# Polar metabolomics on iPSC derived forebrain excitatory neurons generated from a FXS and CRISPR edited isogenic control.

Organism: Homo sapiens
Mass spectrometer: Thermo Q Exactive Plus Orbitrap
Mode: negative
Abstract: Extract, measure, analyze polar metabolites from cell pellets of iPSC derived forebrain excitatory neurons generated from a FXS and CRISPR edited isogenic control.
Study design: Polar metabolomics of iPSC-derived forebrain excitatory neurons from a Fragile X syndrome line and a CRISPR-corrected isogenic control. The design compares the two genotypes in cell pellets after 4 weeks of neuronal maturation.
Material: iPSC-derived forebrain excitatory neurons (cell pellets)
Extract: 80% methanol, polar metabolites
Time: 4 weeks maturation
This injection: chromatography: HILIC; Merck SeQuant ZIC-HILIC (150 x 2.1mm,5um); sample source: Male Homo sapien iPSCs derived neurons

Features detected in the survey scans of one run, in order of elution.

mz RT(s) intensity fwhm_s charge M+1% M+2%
250.085 876 3.0e4 6 - - -
163.039 878 3.2e4 15 - - -
115.014 879 4.0e4 19 - - -
74.992 882 1.3e5 36 - - -
165.018 883 3.1e4 19 - - -
117.019 886 7.7e4 6 - - -
107.037 888 4.4e4 9 - - -
186.041 888 3.0e4 12 - - -
97.003 889 4.4e4 9 - - -
104.024 889 4.3e4 10 - - -
76.003 889 4.0e4 9 - - -
168.040 889 3.1e4 6 - - -
117.020 891 9.3e4 4 - - -
84.019 891 3.9e4 10 - - -
185.118 891 3.4e4 91 - - -
123.038 891 3.3e4 6 - - -
217.084 891 3.1e4 13 - - -
192.077 891 3.1e4 9 - - -
167.045 891 3.0e4 7 - - -
186.067 892 3.6e4 7 - - -
198.936 892 3.3e4 23 - - -
227.105 892 3.1e4 4 - - -
188.082 892 3.0e4 6 - - -
82.945 894 1.8e5 20 - - -
116.932 895 3.2e4 7 - - -
74.023 898 1.4e5 9 - - -
117.019 899 8.5e4 10 - - -
135.894 899 3.9e4 44 - - -
117.055 899 3.7e4 70 - - -
163.039 899 3.1e4 19 - - -
105.935 901 3.3e4 15 - - -
160.892 901 3.2e4 26 - - -
196.909 902 4.8e4 99 - - -
134.071 904 7.3e4 12 - - -
213.186 904 3.6e4 38 - - -
117.020 905 1.2e5 6 - - -
153.066 905 3.6e4 7 - - -
199.133 905 3.4e4 16 - - -
71.012 905 3.3e4 68 - - -
109.003 907 3.6e4 10 - - -
